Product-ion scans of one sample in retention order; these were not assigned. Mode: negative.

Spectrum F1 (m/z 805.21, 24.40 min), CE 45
<pre>
(100.45 53%)
(130.08 51%)
(133.43 47%)
(137.05 60%)
(138.39 46%)
(141.12 50%)
(160.24 46%)
(183.41 50%)
(676.32 50%)
(805.19 100%)
</pre>

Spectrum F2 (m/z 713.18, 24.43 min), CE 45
<pre>
(104.34 20%)
(105.20 25%)
(106.96 23%)
(136.31 19%)
(170.38 18%)
(172.82 19%)
(189.06 21%)
(200.77 18%)
(264.22 22%)
(306.84 20%)
(394.87 22%)
(396.86 20%)
(578.76 23%)
(669.20 43%)
(713.18 100%)
</pre>

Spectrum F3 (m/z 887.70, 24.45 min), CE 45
<pre>
(103.44 83%)
(107.18 83%)
(112.30 67%)
(113.57 90%)
(133.38 91%)
(142.57 100%)
(159.52 72%)
(178.81 73%)
(334.86 85%)
(428.91 78%)
(583.63 76%)
(682.67 93%)
(723.75 85%)
(791.30 77%)
</pre>

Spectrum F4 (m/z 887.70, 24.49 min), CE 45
<pre>
(109.63 100%)
(112.65 71%)
(131.59 86%)
(137.01 75%)
(156.15 67%)
(162.58 65%)
(164.89 70%)
(216.15 72%)
(224.28 79%)
(268.09 80%)
(304.94 89%)
(312.47 69%)
(317.62 77%)
(654.91 69%)
(684.97 69%)
(707.43 76%)
(785.56 81%)
(829.04 75%)
(838.84 77%)
(850.09 74%)
</pre>

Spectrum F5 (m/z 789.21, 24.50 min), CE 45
<pre>
(101.28 11%)
(104.28 14%)
(107.02 12%)
(113.78 13%)
(125.76 13%)
(137.67 13%)
(149.67 13%)
(175.17 12%)
(177.98 16%)
(203.02 15%)
(203.55 12%)
(225.06 18%)
(242.04 14%)
(443.40 13%)
(544.44 12%)
(572.74 12%)
(754.51 14%)
(789.21 100%)
</pre>

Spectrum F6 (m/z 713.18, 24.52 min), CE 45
<pre>
(108.37 30%)
(133.80 25%)
(138.49 28%)
(157.17 24%)
(159.52 33%)
(167.03 30%)
(173.88 28%)
(247.45 27%)
(257.83 26%)
(273.29 30%)
(298.34 27%)
(513.67 31%)
(527.57 29%)
(662.53 27%)
(669.19 65%)
(670.20 29%)
(686.44 27%)
(713.18 100%)
</pre>

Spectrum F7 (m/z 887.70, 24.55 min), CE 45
<pre>
(108.82 60%)
(121.23 61%)
(175.07 64%)
(177.82 54%)
(187.01 66%)
(191.35 54%)
(223.84 55%)
(227.23 62%)
(280.86 77%)
(346.40 56%)
(359.60 51%)
(359.63 57%)
(369.05 73%)
(382.16 56%)
(388.76 53%)
(887.70 100%)
</pre>

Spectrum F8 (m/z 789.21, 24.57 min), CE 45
<pre>
(102.33 15%)
(110.32 13%)
(112.97 15%)
(178.48 15%)
(182.69 15%)
(212.39 13%)
(217.22 13%)
(281.85 12%)
(327.53 13%)
(375.17 13%)
(493.33 15%)
(789.21 100%)
</pre>

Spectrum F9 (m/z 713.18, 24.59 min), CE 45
<pre>
(104.99 16%)
(113.44 17%)
(116.29 17%)
(118.84 14%)
(129.34 15%)
(135.38 19%)
(136.72 17%)
(152.03 14%)
(155.76 14%)
(169.42 16%)
(185.67 15%)
(211.53 15%)
(241.75 18%)
(268.12 16%)
(423.52 16%)
(425.91 18%)
(573.99 16%)
(713.18 100%)
</pre>

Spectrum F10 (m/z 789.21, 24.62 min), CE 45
<pre>
(114.13 12%)
(115.60 14%)
(128.11 14%)
(194.78 13%)
(213.66 13%)
(236.87 15%)
(308.39 14%)
(472.61 19%)
(490.11 13%)
(789.21 100%)
</pre>

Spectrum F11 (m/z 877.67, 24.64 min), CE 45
<pre>
(101.57 84%)
(102.12 92%)
(115.65 79%)
(116.79 81%)
(121.09 83%)
(133.72 100%)
(141.86 88%)
(212.69 90%)
(226.33 87%)
(276.50 84%)
(746.09 86%)
</pre>

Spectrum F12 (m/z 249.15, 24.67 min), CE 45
<pre>
(105.66 33%)
(106.28 35%)
(117.37 33%)
(118.89 29%)
(128.08 35%)
(137.46 30%)
(155.92 38%)
(166.75 32%)
(173.62 32%)
(175.42 38%)
(196.95 29%)
(220.78 45%)
(227.20 30%)
(231.84 37%)
(234.35 39%)
(234.61 34%)
(249.15 100%)
</pre>

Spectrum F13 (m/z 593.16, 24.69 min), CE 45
<pre>
(106.19 31%)
(106.73 32%)
(112.72 29%)
(143.85 29%)
(146.45 34%)
(178.60 29%)
(203.76 31%)
(223.14 31%)
(234.76 26%)
(257.98 28%)
(315.72 29%)
(342.89 32%)
(347.72 29%)
(384.88 31%)
(429.62 31%)
(430.17 30%)
(593.16 100%)
</pre>

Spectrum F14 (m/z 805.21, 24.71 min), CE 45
<pre>
(109.90 34%)
(121.72 32%)
(140.52 38%)
(140.90 32%)
(153.91 33%)
(179.27 34%)
(185.03 43%)
(228.98 36%)
(361.28 37%)
(369.11 36%)
(555.84 38%)
(592.67 36%)
(599.83 35%)
(739.71 40%)
(793.66 35%)
(805.22 100%)
</pre>

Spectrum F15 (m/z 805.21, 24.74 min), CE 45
<pre>
(147.71 59%)
(216.69 51%)
(239.38 52%)
(266.55 58%)
(308.79 49%)
(314.20 51%)
(317.65 50%)
(391.37 53%)
(488.68 57%)
(506.07 54%)
(635.27 49%)
(805.21 100%)
</pre>

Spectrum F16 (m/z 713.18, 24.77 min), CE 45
<pre>
(104.67 15%)
(106.07 16%)
(106.62 16%)
(108.25 18%)
(109.87 16%)
(112.19 19%)
(113.02 17%)
(113.71 17%)
(116.79 17%)
(136.54 17%)
(145.18 15%)
(146.65 17%)
(160.30 15%)
(189.93 16%)
(213.19 15%)
(218.84 17%)
(242.13 19%)
(275.17 16%)
(276.65 15%)
(314.27 15%)
(317.57 17%)
(332.99 17%)
(336.71 17%)
(340.54 18%)
(449.66 16%)
(669.18 29%)
(713.18 100%)
</pre>

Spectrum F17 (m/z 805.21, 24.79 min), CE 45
<pre>
(118.61 63%)
(159.48 62%)
(170.91 70%)
(190.94 71%)
(309.85 76%)
(367.38 64%)
(435.79 59%)
(599.32 60%)
(805.20 100%)
</pre>

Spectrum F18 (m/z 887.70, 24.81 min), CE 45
<pre>
(102.02 82%)
(111.47 80%)
(112.42 74%)
(112.98 85%)
(123.46 73%)
(129.09 82%)
(136.05 79%)
(137.90 79%)
(210.36 82%)
(217.18 93%)
(232.39 94%)
(236.42 88%)
(299.07 80%)
(300.75 80%)
(305.77 92%)
(307.48 75%)
(311.17 83%)
(337.56 68%)
(405.78 92%)
(461.89 72%)
(464.69 91%)
(469.25 88%)
(576.43 76%)
(600.90 94%)
(765.41 100%)
</pre>

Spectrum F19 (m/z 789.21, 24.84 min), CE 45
<pre>
(113.00 10%)
(130.12 11%)
(141.15 10%)
(144.34 11%)
(164.15 10%)
(174.21 9%)
(185.97 9%)
(198.49 11%)
(236.83 10%)
(253.93 10%)
(307.14 9%)
(356.33 9%)
(395.65 10%)
(451.64 9%)
(520.61 10%)
(604.69 8%)
(789.21 100%)
</pre>

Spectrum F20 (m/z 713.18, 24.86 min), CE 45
<pre>
(101.23 26%)
(114.08 25%)
(135.50 25%)
(139.99 26%)
(167.17 29%)
(186.07 31%)
(191.49 26%)
(222.37 30%)
(233.42 29%)
(243.63 35%)
(317.40 26%)
(319.05 25%)
(360.87 27%)
(419.57 27%)
(455.98 31%)
(669.17 38%)
(713.18 100%)
</pre>

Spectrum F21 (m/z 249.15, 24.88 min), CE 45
<pre>
(104.06 87%)
(104.77 96%)
(129.82 90%)
(141.26 92%)
(171.61 100%)
(182.54 89%)
</pre>

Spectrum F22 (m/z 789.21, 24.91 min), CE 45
<pre>
(102.95 14%)
(107.54 10%)
(118.80 10%)
(120.64 12%)
(141.19 10%)
(143.34 12%)
(144.42 11%)
(159.79 13%)
(165.61 12%)
(190.14 12%)
(242.41 13%)
(362.49 13%)
(484.53 13%)
(513.48 12%)
(789.21 100%)
</pre>

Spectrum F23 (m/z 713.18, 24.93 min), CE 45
<pre>
(109.37 27%)
(129.26 27%)
(131.50 26%)
(142.21 31%)
(153.98 26%)
(188.64 26%)
(200.29 26%)
(211.83 25%)
(271.30 26%)
(394.92 27%)
(572.38 24%)
(669.19 52%)
(685.77 25%)
(713.18 100%)
</pre>

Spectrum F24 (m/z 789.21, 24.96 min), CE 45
<pre>
(105.81 11%)
(106.50 10%)
(115.10 11%)
(128.38 12%)
(140.23 13%)
(186.13 12%)
(270.50 11%)
(274.22 11%)
(364.47 11%)
(385.13 10%)
(401.89 15%)
(448.25 13%)
(488.31 11%)
(492.58 12%)
(528.35 12%)
(789.21 100%)
</pre>

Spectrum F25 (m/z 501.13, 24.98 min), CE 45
<pre>
(114.61 19%)
(115.66 23%)
(119.43 20%)
(135.72 19%)
(143.36 20%)
(175.08 17%)
(194.09 21%)
(217.66 19%)
(236.32 16%)
(244.32 22%)
(270.13 18%)
(274.68 18%)
(282.82 19%)
(294.27 18%)
(385.49 19%)
(421.73 19%)
(434.83 27%)
(501.13 100%)
</pre>

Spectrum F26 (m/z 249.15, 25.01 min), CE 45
<pre>
(107.71 85%)
(107.96 81%)
(112.80 86%)
(116.22 90%)
(138.79 70%)
(141.53 79%)
(183.49 72%)
(235.03 100%)
(244.58 94%)
</pre>

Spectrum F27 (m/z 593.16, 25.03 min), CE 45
<pre>
(100.00 27%)
(104.88 26%)
(139.51 27%)
(142.16 29%)
(143.60 31%)
(155.98 29%)
(161.35 44%)
(170.99 27%)
(179.60 27%)
(251.71 30%)
(305.90 30%)
(338.69 29%)
(342.74 28%)
(390.22 34%)
(472.36 27%)
(528.86 30%)
(593.16 100%)
</pre>

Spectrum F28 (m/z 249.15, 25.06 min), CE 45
<pre>
(104.76 46%)
(152.81 53%)
(177.11 57%)
(216.23 55%)
(249.15 100%)
</pre>

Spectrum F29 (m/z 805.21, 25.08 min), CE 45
<pre>
(117.37 40%)
(134.46 41%)
(184.21 45%)
(439.95 44%)
(489.32 43%)
(544.49 40%)
(734.91 53%)
(797.08 43%)
(805.22 100%)
</pre>

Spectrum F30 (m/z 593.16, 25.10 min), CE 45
<pre>
(111.69 25%)
(119.10 25%)
(128.57 24%)
(151.90 24%)
(218.19 26%)
(226.20 30%)
(236.04 30%)
(284.14 24%)
(312.04 25%)
(484.48 26%)
(493.60 25%)
(514.06 26%)
(593.16 100%)
</pre>

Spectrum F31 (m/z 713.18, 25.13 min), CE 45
<pre>
(101.26 33%)
(102.44 27%)
(107.52 33%)
(113.21 29%)
(118.19 31%)
(120.16 33%)
(122.45 30%)
(140.72 29%)
(145.56 37%)
(148.19 38%)
(158.87 28%)
(227.70 29%)
(236.40 30%)
(268.03 30%)
(299.70 26%)
(390.68 27%)
(396.88 26%)
(467.54 35%)
(469.25 29%)
(527.35 33%)
(667.23 35%)
(669.19 40%)
(713.18 100%)
</pre>

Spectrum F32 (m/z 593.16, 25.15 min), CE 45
<pre>
(157.39 25%)
(159.23 21%)
(176.77 19%)
(203.78 17%)
(225.14 22%)
(234.23 18%)
(242.71 20%)
(315.27 21%)
(472.39 22%)
(546.48 26%)
(593.16 100%)
</pre>

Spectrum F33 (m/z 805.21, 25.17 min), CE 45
<pre>
(126.61 46%)
(128.25 43%)
(151.89 45%)
(184.51 49%)
(192.09 49%)
(201.20 42%)
(236.75 53%)
(243.07 46%)
(262.78 43%)
(275.03 48%)
(297.97 42%)
(354.35 46%)
(356.84 44%)
(391.49 58%)
(523.41 45%)
(568.66 51%)
(618.01 47%)
(805.20 100%)
</pre>

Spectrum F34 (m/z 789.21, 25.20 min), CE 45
<pre>
(106.24 11%)
(281.35 12%)
(320.28 11%)
(373.69 11%)
(390.05 10%)
(407.96 10%)
(622.09 12%)
(686.59 13%)
(774.37 13%)
(789.21 100%)
</pre>

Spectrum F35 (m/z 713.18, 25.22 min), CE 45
<pre>
(100.23 17%)
(128.35 20%)
(164.26 18%)
(164.90 21%)
(175.88 18%)
(196.28 23%)
(207.47 21%)
(241.41 18%)
(261.88 21%)
(646.43 25%)
(669.19 42%)
(713.18 100%)
</pre>

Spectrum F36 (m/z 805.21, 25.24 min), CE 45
<pre>
(103.12 44%)
(116.03 36%)
(138.37 39%)
(146.61 38%)
(157.35 37%)
(178.83 42%)
(335.18 38%)
(395.00 44%)
(543.27 46%)
(629.50 43%)
(688.46 55%)
(774.64 43%)
(805.20 100%)
</pre>

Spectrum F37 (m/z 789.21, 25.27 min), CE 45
<pre>
(110.87 13%)
(112.25 13%)
(144.55 13%)
(162.99 14%)
(310.78 13%)
(332.97 14%)
(729.80 13%)
(789.21 100%)
</pre>

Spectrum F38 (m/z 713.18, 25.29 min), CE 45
<pre>
(103.48 30%)
(114.99 26%)
(131.63 28%)
(133.86 28%)
(134.36 33%)
(144.87 29%)
(148.98 32%)
(162.19 31%)
(163.27 29%)
(165.22 35%)
(172.00 25%)
(201.58 30%)
(221.02 37%)
(310.18 28%)
(319.68 29%)
(426.60 25%)
(581.40 29%)
(650.45 27%)
(713.18 100%)
</pre>

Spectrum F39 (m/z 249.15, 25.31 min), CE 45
<pre>
(107.84 83%)
(108.87 82%)
(114.54 100%)
(118.39 91%)
(122.79 91%)
(123.15 86%)
(126.75 78%)
(126.95 83%)
(139.22 85%)
(199.51 88%)
(230.02 92%)
</pre>

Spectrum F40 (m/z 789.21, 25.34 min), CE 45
<pre>
(107.77 16%)
(116.99 14%)
(123.54 15%)
(124.29 18%)
(133.49 16%)
(149.79 18%)
(195.78 17%)
(201.86 17%)
(232.56 15%)
(237.11 17%)
(273.39 16%)
(285.78 15%)
(322.08 17%)
(339.29 17%)
(350.82 18%)
(351.02 16%)
(364.44 17%)
(525.42 16%)
(575.57 20%)
(789.21 100%)
</pre>

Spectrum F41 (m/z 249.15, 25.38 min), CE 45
<pre>
(108.90 68%)
(110.14 63%)
(114.24 73%)
(114.87 73%)
(115.39 87%)
(124.16 81%)
(127.92 73%)
(144.30 75%)
(163.02 100%)
(190.17 82%)
(203.68 86%)
(215.14 73%)
</pre>

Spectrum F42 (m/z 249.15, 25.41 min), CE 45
<pre>
(106.31 89%)
(114.94 93%)
(135.47 80%)
(148.17 80%)
(151.23 100%)
(175.47 79%)
(192.07 96%)
(231.98 87%)
</pre>

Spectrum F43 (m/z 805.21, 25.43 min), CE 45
<pre>
(104.03 75%)
(110.88 74%)
(111.01 93%)
(125.58 96%)
(125.86 87%)
(139.59 74%)
(175.29 79%)
(179.25 87%)
(186.89 91%)
(187.12 72%)
(285.97 76%)
(290.96 84%)
(374.70 73%)
(456.17 76%)
(540.69 70%)
(545.67 74%)
(573.88 99%)
(755.84 86%)
(805.22 100%)
</pre>

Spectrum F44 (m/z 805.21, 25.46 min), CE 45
<pre>
(109.67 60%)
(113.83 67%)
(180.16 72%)
(201.24 60%)
(208.61 58%)
(274.30 70%)
(448.00 59%)
(655.42 64%)
(805.20 100%)
</pre>

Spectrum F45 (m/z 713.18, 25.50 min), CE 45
<pre>
(100.95 25%)
(102.87 24%)
(103.91 24%)
(105.98 29%)
(108.02 31%)
(110.96 26%)
(121.38 27%)
(141.71 27%)
(146.43 27%)
(161.68 26%)
(192.56 26%)
(224.22 30%)
(229.53 31%)
(291.79 30%)
(326.52 34%)
(349.25 27%)
(427.26 32%)
(470.62 30%)
(510.66 36%)
(565.96 28%)
(669.20 44%)
(686.56 38%)
(713.18 100%)
</pre>

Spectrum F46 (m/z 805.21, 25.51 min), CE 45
<pre>
(101.49 42%)
(102.39 43%)
(122.85 39%)
(146.42 37%)
(173.48 45%)
(175.78 41%)
(191.36 45%)
(235.95 50%)
(293.23 43%)
(340.78 46%)
(367.58 45%)
(530.13 45%)
(582.12 49%)
(805.20 100%)
</pre>

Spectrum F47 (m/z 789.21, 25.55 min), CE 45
<pre>
(102.94 13%)
(119.49 13%)
(119.93 13%)
(134.75 14%)
(137.59 11%)
(158.33 13%)
(161.20 15%)
(171.77 13%)
(196.38 12%)
(208.30 12%)
(223.67 11%)
(257.57 12%)
(301.56 15%)
(307.12 12%)
(390.53 12%)
(421.39 12%)
(545.40 12%)
(610.36 16%)
(789.21 100%)
</pre>

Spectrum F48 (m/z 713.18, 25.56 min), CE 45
<pre>
(103.15 23%)
(111.66 19%)
(133.01 20%)
(144.07 20%)
(156.82 26%)
(174.67 19%)
(189.70 21%)
(193.34 21%)
(255.44 19%)
(282.75 24%)
(303.25 18%)
(316.36 22%)
(338.70 19%)
(353.86 20%)
(381.11 17%)
(404.13 20%)
(487.38 20%)
(509.09 21%)
(592.01 21%)
(669.19 26%)
(713.18 100%)
</pre>

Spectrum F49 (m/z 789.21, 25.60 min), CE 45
<pre>
(101.93 15%)
(114.85 12%)
(173.04 13%)
(197.95 16%)
(213.33 17%)
(227.54 13%)
(230.30 12%)
(243.40 14%)
(277.31 13%)
(305.09 15%)
(360.96 16%)
(405.23 14%)
(576.75 12%)
(725.79 14%)
(789.21 100%)
</pre>

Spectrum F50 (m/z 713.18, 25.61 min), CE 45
<pre>
(114.14 24%)
(114.21 24%)
(114.28 19%)
(139.53 29%)
(203.18 22%)
(211.17 23%)
(260.98 23%)
(303.34 27%)
(317.83 22%)
(318.99 26%)
(536.09 21%)
(669.20 46%)
(670.19 34%)
(713.18 100%)
</pre>

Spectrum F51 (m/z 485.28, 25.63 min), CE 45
<pre>
(105.14 18%)
(106.67 19%)
(120.18 17%)
(122.31 20%)
(125.05 20%)
(127.01 17%)
(128.92 18%)
(158.68 23%)
(209.22 19%)
(219.29 22%)
(225.47 21%)
(248.45 23%)
(261.60 19%)
(287.41 23%)
(320.61 21%)
(324.02 17%)
(324.04 17%)
(347.09 23%)
(378.61 22%)
(395.62 21%)
(436.02 19%)
(436.39 23%)
(485.28 100%)
</pre>

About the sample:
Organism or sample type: Hevea collina
Acquired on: Thermo LTQ XL
Preparation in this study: Latex extracted with chloroform then methanol, with LPC 18:1-d7 internal standard. UltiMate 3000 with C18 column, LTQ Orbitrap XL, positive and negative modes. MS-DIAL processing.
Method: negative mode, reversed phase C18
Material: latex
This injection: sample source: Latex; species: H. collina; chromatography: Reversed phase; CERI L-column3 C18 Metal-Free column (100 x 2mm, 2µm)
Dataset: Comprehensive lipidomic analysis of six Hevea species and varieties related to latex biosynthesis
